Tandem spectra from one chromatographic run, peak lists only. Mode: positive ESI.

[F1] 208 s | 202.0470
mz = np.array([107.049, 134.987, 173.049, 176.973, 177.966, 177.986, 181.030, 183.105, 183.138, 202.048])
h = np.array([6, 7, 7, 8, 9, 7, 8, 8, 7, 100])

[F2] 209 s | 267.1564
mz = np.array([81.067, 93.072, 110.105, 127.077, 161.097, 175.146, 191.087, 249.165, 265.137, 267.153])
h = np.array([10, 12, 10, 10, 9, 12, 10, 9, 15, 100])

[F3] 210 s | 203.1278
mz = np.array([93.076, 107.024, 121.103, 139.108, 142.094, 175.069, 185.077, 186.121, 194.057, 203.125])
h = np.array([11, 9, 33, 32, 11, 7, 12, 12, 8, 100])

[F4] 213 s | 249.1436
mz = np.array([147.126, 165.084, 167.058, 175.007, 180.072, 220.073, 232.171, 233.133, 247.089, 249.142])
h = np.array([8, 11, 9, 8, 11, 11, 7, 9, 17, 100])

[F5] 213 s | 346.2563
mz = np.array([113.089, 142.123, 164.063, 173.120, 211.138, 232.158, 293.207, 295.167, 328.253, 346.260])
h = np.array([9, 7, 8, 9, 19, 9, 9, 9, 13, 100])

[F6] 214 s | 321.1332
mz = np.array([81.071, 97.067, 149.049, 155.086, 173.142, 189.042, 200.108, 303.133, 319.118, 321.129])
h = np.array([9, 9, 7, 7, 9, 8, 7, 8, 13, 100])

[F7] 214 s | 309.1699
mz = np.array([160.987, 175.147, 181.157, 191.142, 205.120, 267.049, 291.196, 293.216, 307.149, 309.166])
h = np.array([18, 18, 20, 30, 21, 18, 26, 25, 27, 100])

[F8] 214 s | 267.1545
mz = np.array([100.049, 105.038, 117.070, 169.124, 170.051, 170.100, 187.077, 248.101, 253.153, 257.188])
h = np.array([58, 87, 75, 69, 100, 61, 76, 65, 62, 61])

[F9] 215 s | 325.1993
mz = np.array([95.088, 109.067, 109.099, 163.105, 171.075, 225.147, 247.228, 275.161, 323.153, 325.195])
h = np.array([31, 36, 28, 32, 29, 45, 42, 30, 35, 100])

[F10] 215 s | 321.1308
mz = np.array([123.040, 156.038, 259.084, 259.146, 265.133, 287.121, 307.013, 319.146, 319.190, 321.136])
h = np.array([26, 24, 19, 33, 18, 20, 18, 20, 26, 100])

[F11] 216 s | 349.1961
mz = np.array([173.130, 177.126, 211.083, 245.100, 293.199, 313.172, 331.308, 347.186, 347.264, 349.200])
h = np.array([11, 11, 11, 13, 11, 15, 11, 19, 15, 100])

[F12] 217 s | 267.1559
mz = np.array([102.065, 147.065, 184.092, 185.132, 207.178, 209.148, 233.157, 246.084, 249.153, 267.154])
h = np.array([11, 9, 8, 8, 8, 8, 8, 11, 8, 100])

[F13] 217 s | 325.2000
mz = np.array([133.108, 137.096, 165.115, 167.113, 191.110, 221.082, 253.075, 306.209, 307.192, 323.175])
h = np.array([61, 55, 65, 67, 54, 65, 63, 56, 100, 90])

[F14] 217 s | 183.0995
mz = np.array([97.966, 108.052, 137.092, 139.096, 149.096, 159.958, 159.981, 177.986, 183.098])
h = np.array([12, 11, 14, 15, 16, 11, 5, 16, 100])

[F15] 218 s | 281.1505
mz = np.array([105.034, 107.047, 111.078, 137.100, 141.167, 147.053, 147.075, 205.159, 211.079, 221.085])
h = np.array([27, 55, 23, 25, 39, 28, 28, 29, 100, 34])

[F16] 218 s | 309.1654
mz = np.array([121.096, 138.099, 147.084, 149.093, 176.066, 205.132, 291.159, 292.980, 303.200, 307.136])
h = np.array([94, 81, 82, 79, 78, 100, 87, 88, 84, 88])

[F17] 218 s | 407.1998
mz = np.array([93.073, 117.093, 157.061, 233.115, 249.036, 251.100, 251.125, 365.102, 405.194, 407.195])
h = np.array([11, 10, 10, 10, 10, 19, 20, 10, 29, 100])

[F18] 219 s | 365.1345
mz = np.array([117.082, 167.062, 181.094, 183.139, 244.089, 307.159, 349.149, 363.164, 363.223, 365.135])
h = np.array([2, 2, 2, 2, 2, 4, 2, 3, 2, 100])

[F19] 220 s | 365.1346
mz = np.array([99.049, 139.114, 183.102, 243.097, 341.138, 347.223, 363.147, 363.183, 363.204, 365.133])
h = np.array([4, 2, 4, 3, 2, 2, 3, 7, 5, 100])

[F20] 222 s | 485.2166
mz = np.array([99.039, 160.086, 181.058, 233.142, 251.138, 268.108, 273.143, 277.105, 451.045, 485.216])
h = np.array([12, 9, 8, 9, 9, 10, 9, 16, 10, 100])

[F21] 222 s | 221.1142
mz = np.array([105.023, 163.107, 179.008, 202.080, 217.079])
h = np.array([63, 82, 100, 23, 40])

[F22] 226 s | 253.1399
mz = np.array([93.068, 109.073, 111.087, 119.058, 149.096, 184.948, 235.137, 235.213, 247.089, 253.142])
h = np.array([18, 16, 24, 15, 16, 19, 24, 21, 19, 100])

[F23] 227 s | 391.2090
mz = np.array([165.095, 167.068, 187.152, 251.121, 263.204, 277.144, 277.220, 313.097, 389.193, 391.209])
h = np.array([8, 11, 9, 10, 9, 8, 10, 8, 22, 100])

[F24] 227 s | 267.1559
mz = np.array([95.088, 111.118, 115.952, 123.088, 125.061, 143.074, 147.119, 159.101, 231.109, 245.046])
h = np.array([74, 100, 89, 71, 66, 68, 66, 66, 78, 75])

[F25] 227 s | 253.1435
mz = np.array([111.082, 151.114, 158.063, 189.090, 195.104, 209.080, 213.016, 235.105, 251.126, 253.140])
h = np.array([60, 51, 37, 33, 45, 34, 38, 32, 33, 100])

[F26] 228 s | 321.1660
mz = np.array([139.026, 165.070, 181.103, 191.144, 203.071, 207.129, 249.141, 277.177, 319.227, 321.167])
h = np.array([26, 20, 26, 24, 23, 20, 29, 24, 38, 100])

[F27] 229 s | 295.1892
mz = np.array([127.072, 163.083, 209.119, 210.116, 237.074, 237.093, 277.143, 277.191, 278.178, 293.167])
h = np.array([37, 30, 100, 32, 30, 31, 31, 47, 34, 38])

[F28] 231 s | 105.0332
mz = np.array([105.011, 105.035, 105.071])
h = np.array([10, 100, 21])

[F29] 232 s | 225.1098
mz = np.array([102.056, 149.098, 179.105, 179.986, 182.982, 191.112, 205.097, 207.112, 207.133, 225.106])
h = np.array([10, 10, 6, 9, 8, 7, 12, 7, 7, 100])

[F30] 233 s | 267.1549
mz = np.array([123.041, 160.973, 179.175, 230.939, 231.128, 245.050, 247.090, 247.186, 261.102, 265.250])
h = np.array([94, 100, 78, 59, 70, 67, 98, 72, 64, 80])

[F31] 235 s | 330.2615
mz = np.array([144.139, 149.037, 149.063, 166.101, 166.122, 184.133, 202.137, 295.233, 312.251, 330.258])
h = np.array([16, 28, 100, 21, 16, 55, 30, 28, 19, 69])

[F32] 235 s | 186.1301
mz = np.array([121.050, 127.097, 149.122, 161.091, 161.974, 162.961, 163.099, 163.118, 181.128, 186.128])
h = np.array([26, 30, 41, 30, 29, 23, 68, 100, 47, 52])

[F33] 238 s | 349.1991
mz = np.array([203.131, 233.219, 279.231, 287.135, 291.113, 293.206, 330.133, 333.203, 347.199, 349.199])
h = np.array([8, 11, 9, 11, 14, 13, 8, 9, 21, 100])

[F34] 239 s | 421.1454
mz = np.array([123.048, 125.093, 183.107, 257.115, 297.064, 403.207, 419.128, 419.206, 419.235, 421.144])
h = np.array([9, 7, 7, 8, 7, 8, 11, 25, 27, 100])

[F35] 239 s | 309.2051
mz = np.array([165.090, 169.121, 177.089, 203.125, 207.131, 247.125, 275.196, 289.179, 293.208, 307.149])
h = np.array([73, 44, 53, 62, 83, 58, 60, 62, 100, 56])

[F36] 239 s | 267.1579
mz = np.array([90.020, 123.101, 125.096, 173.089, 177.150, 213.986, 231.100, 249.150, 260.095, 263.025])
h = np.array([26, 25, 26, 25, 37, 24, 52, 100, 26, 25])

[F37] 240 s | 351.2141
mz = np.array([149.100, 151.114, 167.040, 195.109, 197.115, 309.126, 349.126, 349.153, 349.201, 351.209])
h = np.array([18, 18, 17, 21, 33, 17, 18, 29, 78, 100])

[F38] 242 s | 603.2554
mz = np.array([261.109, 365.134, 366.141])
h = np.array([21, 100, 18])

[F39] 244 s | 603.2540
mz = np.array([261.109, 365.137, 366.138, 367.145])
h = np.array([27, 100, 20, 9])

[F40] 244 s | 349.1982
mz = np.array([117.090, 139.074, 169.094, 209.109, 245.078, 251.133, 333.198, 333.293, 347.186, 349.202])
h = np.array([6, 6, 6, 6, 6, 6, 6, 8, 9, 100])

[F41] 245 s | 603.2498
mz = np.array([261.108, 262.116, 365.134, 366.138, 367.145])
h = np.array([40, 8, 100, 25, 5])

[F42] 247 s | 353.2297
mz = np.array([125.095, 209.118, 227.092, 249.142, 280.152, 281.109, 335.220, 351.142, 351.211, 353.226])
h = np.array([2, 2, 2, 2, 2, 2, 3, 3, 10, 100])

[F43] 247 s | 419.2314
mz = np.array([157.054, 175.096, 227.129, 231.129, 245.131, 261.113, 399.244, 401.218, 402.207, 417.233])
h = np.array([21, 24, 57, 21, 29, 24, 23, 100, 25, 40])

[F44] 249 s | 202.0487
mz = np.array([95.018, 166.083, 183.041, 183.105, 184.095, 202.051])
h = np.array([5, 12, 4, 10, 6, 100])

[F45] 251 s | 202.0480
mz = np.array([94.072, 95.086, 105.034, 119.081, 143.062, 158.929, 162.127, 183.141, 184.128, 202.051])
h = np.array([13, 8, 5, 5, 8, 6, 5, 9, 5, 100])

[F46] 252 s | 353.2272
mz = np.array([105.071, 165.097, 223.919, 259.134, 316.179, 336.262, 337.179, 351.170, 351.211, 353.232])
h = np.array([4, 5, 4, 3, 4, 6, 6, 5, 25, 100])

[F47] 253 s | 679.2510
mz = np.array([337.049, 337.103, 338.114, 365.136, 366.077, 366.135, 367.146])
h = np.array([4, 45, 7, 100, 5, 24, 5])

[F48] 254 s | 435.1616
mz = np.array([165.100, 169.054, 227.121, 235.137, 261.103, 317.139, 377.117, 377.154, 433.234, 435.161])
h = np.array([3, 2, 3, 4, 4, 4, 4, 5, 9, 100])

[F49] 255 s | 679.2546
mz = np.array([337.106, 338.112, 351.217, 365.133, 366.141, 367.150])
h = np.array([73, 11, 4, 100, 25, 7])

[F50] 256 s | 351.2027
mz = np.array([99.082, 135.071, 172.143, 211.095, 223.112, 287.200, 289.171, 298.174, 349.135, 349.192])
h = np.array([33, 34, 32, 34, 34, 55, 30, 33, 49, 100])

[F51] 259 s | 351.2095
mz = np.array([128.039, 165.096, 195.100, 227.199, 263.086, 285.098, 317.193, 331.173, 333.194, 349.202])
h = np.array([17, 15, 19, 15, 19, 22, 24, 17, 19, 100])

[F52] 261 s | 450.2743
mz = np.array([171.084, 227.092, 227.130, 228.096, 245.134, 246.147, 415.235, 416.207, 448.174, 448.269])
h = np.array([31, 43, 60, 26, 57, 36, 100, 34, 26, 31])

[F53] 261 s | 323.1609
mz = np.array([120.095, 139.023, 151.105, 153.126, 199.012, 213.147, 224.244, 225.149, 278.190, 323.163])
h = np.array([11, 9, 10, 12, 10, 10, 9, 9, 10, 100])

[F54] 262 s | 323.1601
mz = np.array([123.113, 185.155, 211.026, 220.132, 235.130, 263.107, 307.183, 321.136, 321.168, 323.163])
h = np.array([16, 16, 15, 19, 18, 15, 17, 14, 20, 100])

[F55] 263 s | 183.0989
mz = np.array([97.967, 107.076, 143.110, 159.966, 165.086, 165.094, 177.983, 178.066])
h = np.array([72, 74, 83, 95, 88, 99, 100, 76])

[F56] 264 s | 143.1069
mz = np.array([82.024, 83.074, 83.087, 99.940, 143.109])
h = np.array([12, 15, 15, 14, 100])

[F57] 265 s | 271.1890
mz = np.array([125.105, 157.119, 184.087, 203.139, 205.196, 224.167, 225.043, 225.089, 235.203, 255.256])
h = np.array([100, 72, 62, 79, 69, 56, 59, 93, 93, 57])

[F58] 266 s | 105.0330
mz = np.array([105.030, 105.050, 105.069])
h = np.array([100, 17, 18])

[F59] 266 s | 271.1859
mz = np.array([101.059, 125.068, 159.115, 175.107, 221.043, 229.087, 229.207, 233.057, 255.148, 271.182])
h = np.array([28, 24, 21, 23, 30, 25, 23, 19, 26, 100])

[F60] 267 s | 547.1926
mz = np.array([233.081, 323.189, 335.198, 337.104, 338.102])
h = np.array([14, 4, 5, 100, 13])

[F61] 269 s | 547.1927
mz = np.array([233.074, 335.163, 337.106, 338.106, 339.121])
h = np.array([11, 8, 100, 23, 5])

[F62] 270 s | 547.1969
mz = np.array([233.076, 337.105, 338.107, 545.292, 545.335])
h = np.array([12, 100, 28, 4, 5])

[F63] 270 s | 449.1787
mz = np.array([171.106, 189.112, 196.104, 227.133, 245.137, 333.073, 334.055, 429.244, 447.247, 449.174])
h = np.array([8, 9, 7, 8, 23, 12, 7, 11, 17, 100])

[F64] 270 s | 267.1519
mz = np.array([162.122, 181.057, 191.145, 203.062, 231.111, 247.056, 249.164, 249.185, 251.152, 251.198])
h = np.array([63, 74, 100, 89, 90, 55, 98, 60, 61, 96])

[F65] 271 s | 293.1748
mz = np.array([95.049, 143.082, 151.104, 164.077, 178.123, 189.118, 195.066, 195.138, 247.061, 275.199])
h = np.array([86, 83, 91, 83, 88, 99, 90, 100, 88, 83])

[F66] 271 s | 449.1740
mz = np.array([198.089, 205.167, 229.069, 259.146, 261.102, 345.041, 373.225, 447.229, 447.302, 449.174])
h = np.array([17, 14, 24, 33, 16, 15, 14, 42, 14, 100])

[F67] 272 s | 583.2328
mz = np.array([175.083, 201.128, 267.155, 309.147, 337.108, 365.138, 403.179, 523.218, 581.326, 581.372])
h = np.array([26, 32, 30, 27, 59, 40, 31, 100, 66, 30])

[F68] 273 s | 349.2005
mz = np.array([81.071, 95.077, 99.077, 109.026, 210.081, 251.128, 256.169, 273.140, 347.194, 349.200])
h = np.array([12, 15, 14, 10, 11, 12, 17, 11, 39, 100])

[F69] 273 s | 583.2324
mz = np.array([267.153, 343.119, 403.166, 404.176, 405.156, 523.221, 524.226, 581.260, 581.301, 581.344])
h = np.array([65, 62, 52, 49, 55, 100, 92, 62, 61, 56])

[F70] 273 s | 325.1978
mz = np.array([97.029, 121.103, 164.085, 268.279, 283.266, 289.171, 307.151, 307.193, 323.147, 325.198])
h = np.array([25, 26, 25, 29, 31, 36, 32, 28, 38, 100])

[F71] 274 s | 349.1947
mz = np.array([123.081, 159.126, 163.082, 165.055, 267.149, 273.100, 287.195, 347.146, 347.179, 347.286])
h = np.array([29, 33, 36, 100, 34, 28, 50, 34, 56, 30])

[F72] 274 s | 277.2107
mz = np.array([95.054, 97.101, 107.082, 133.102, 161.121, 191.087, 205.093, 209.163, 233.140, 259.115])
h = np.array([76, 64, 65, 67, 100, 77, 74, 65, 98, 95])

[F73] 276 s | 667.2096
mz = np.array([337.102, 338.077, 338.104, 353.098, 354.098])
h = np.array([28, 5, 8, 100, 14])

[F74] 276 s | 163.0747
mz = np.array([105.035, 163.074])
h = np.array([23, 100])

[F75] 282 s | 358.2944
mz = np.array([76.036, 105.024, 163.072, 216.130, 235.063, 339.225, 340.146, 356.243, 356.293, 358.294])
h = np.array([8, 2, 26, 2, 2, 2, 2, 4, 5, 100])

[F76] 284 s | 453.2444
mz = np.array([93.071, 161.097, 195.107, 253.147, 283.162, 347.128, 353.194, 437.293, 451.262, 453.245])
h = np.array([6, 10, 6, 6, 6, 6, 7, 6, 14, 100])

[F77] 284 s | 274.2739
mz = np.array([145.089, 149.060, 181.079, 215.020, 226.899, 230.240, 238.167, 272.211])
h = np.array([82, 100, 62, 67, 66, 68, 52, 73])

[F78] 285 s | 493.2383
mz = np.array([225.148, 274.186, 283.157, 291.107, 321.207, 337.101, 491.218, 491.286, 491.316, 493.240])
h = np.array([7, 7, 7, 7, 7, 9, 19, 7, 13, 100])

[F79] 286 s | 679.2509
mz = np.array([337.105, 338.106, 365.134, 366.137, 367.151])
h = np.array([55, 11, 100, 16, 4])

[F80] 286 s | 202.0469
mz = np.array([87.030, 160.987, 178.975, 184.141, 188.126, 202.048])
h = np.array([9, 4, 12, 8, 6, 100])

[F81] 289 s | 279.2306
mz = np.array([91.053, 109.060, 138.126, 155.090, 163.106, 164.110, 181.109, 233.228, 244.204, 261.218])
h = np.array([70, 42, 46, 60, 40, 51, 54, 60, 42, 100])

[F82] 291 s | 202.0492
mz = np.array([134.962, 148.015, 182.980, 183.097, 184.104, 187.140])
h = np.array([89, 60, 20, 67, 69, 100])

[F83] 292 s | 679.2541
mz = np.array([337.104, 338.111, 365.135, 366.138])
h = np.array([48, 9, 100, 22])

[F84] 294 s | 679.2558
mz = np.array([337.105, 338.102, 365.058, 365.134, 366.134])
h = np.array([63, 11, 5, 100, 30])

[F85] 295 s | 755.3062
mz = np.array([183.094, 195.123, 359.169, 445.230, 455.207, 635.281, 695.298, 696.260, 696.296, 755.311])
h = np.array([6, 9, 6, 7, 7, 10, 20, 6, 8, 100])

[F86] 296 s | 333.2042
mz = np.array([105.031, 107.079, 149.060, 149.132, 150.064, 165.056, 279.232, 315.124, 331.196, 333.201])
h = np.array([8, 6, 55, 7, 16, 8, 12, 7, 10, 100])

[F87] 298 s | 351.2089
mz = np.array([121.096, 149.067, 174.093, 266.169, 267.031, 291.197, 349.173, 349.207, 349.271, 351.211])
h = np.array([9, 10, 9, 10, 10, 13, 12, 25, 10, 100])

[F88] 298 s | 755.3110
mz = np.array([135.114, 175.110, 225.142, 253.161, 335.140, 455.163, 635.264, 695.293, 696.323, 755.311])
h = np.array([10, 11, 10, 10, 13, 10, 26, 19, 13, 100])

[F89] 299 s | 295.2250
mz = np.array([95.085, 121.065, 121.101, 123.084, 165.119, 181.089, 215.178, 277.212, 279.222, 293.213])
h = np.array([24, 23, 22, 19, 21, 19, 20, 100, 52, 46])

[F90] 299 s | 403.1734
mz = np.array([95.081, 125.100, 191.116, 223.144, 227.097, 231.118, 337.082, 357.161, 401.240, 401.326])
h = np.array([58, 78, 65, 74, 62, 62, 64, 76, 100, 83])

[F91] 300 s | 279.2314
mz = np.array([138.088, 141.126, 151.114, 163.114, 195.142, 219.089, 233.234, 261.187, 261.219, 279.227])
h = np.array([17, 17, 19, 21, 25, 20, 29, 22, 23, 100])

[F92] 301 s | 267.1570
mz = np.array([109.058, 114.136, 149.067, 161.087, 224.898, 247.248, 249.146, 249.179, 251.082, 267.154])
h = np.array([12, 12, 13, 20, 14, 15, 41, 12, 11, 100])

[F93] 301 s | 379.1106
mz = np.array([149.057, 183.097, 231.075, 232.141, 233.107, 355.191, 377.154, 377.195, 377.235, 379.109])
h = np.array([8, 6, 6, 7, 6, 6, 11, 6, 11, 100])

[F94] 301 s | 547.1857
mz = np.array([233.075, 307.085, 337.024, 337.104, 338.063, 338.107, 369.225, 387.233, 545.255, 545.336])
h = np.array([13, 6, 4, 100, 4, 23, 5, 12, 5, 5])

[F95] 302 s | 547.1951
mz = np.array([233.080, 335.164, 337.103, 338.111, 359.211, 387.240, 529.323, 529.352, 545.333])
h = np.array([11, 4, 100, 18, 4, 13, 4, 5, 9])

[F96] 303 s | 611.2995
mz = np.array([267.136, 267.158, 337.098, 372.181, 389.245, 423.196, 437.179, 608.327, 609.312, 611.304])
h = np.array([7, 7, 8, 5, 5, 11, 6, 5, 8, 100])

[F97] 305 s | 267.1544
mz = np.array([108.085, 131.091, 149.097, 196.176, 205.015, 205.191, 235.060, 249.123, 251.204, 267.152])
h = np.array([13, 11, 9, 11, 10, 20, 12, 26, 11, 100])

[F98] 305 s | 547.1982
mz = np.array([190.100, 233.080, 335.196, 337.023, 337.104, 338.112, 545.307, 545.346])
h = np.array([4, 19, 5, 5, 100, 19, 7, 7])

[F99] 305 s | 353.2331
mz = np.array([149.067, 195.121, 207.127, 243.162, 249.151, 257.115, 293.168, 351.198, 351.227, 351.298])
h = np.array([47, 48, 99, 44, 51, 47, 48, 99, 100, 47])

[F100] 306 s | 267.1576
mz = np.array([101.093, 107.088, 155.107, 169.122, 180.046, 249.206, 251.190])
h = np.array([65, 42, 29, 83, 100, 32, 36])

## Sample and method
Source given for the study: environmental samples
Acquired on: maXis
Study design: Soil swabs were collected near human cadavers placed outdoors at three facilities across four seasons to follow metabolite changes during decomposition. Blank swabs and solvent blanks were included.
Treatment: cadaver decomposition
Material: soil swab near human cadaver
Method: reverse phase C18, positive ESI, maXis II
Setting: temperate forest facility
Title: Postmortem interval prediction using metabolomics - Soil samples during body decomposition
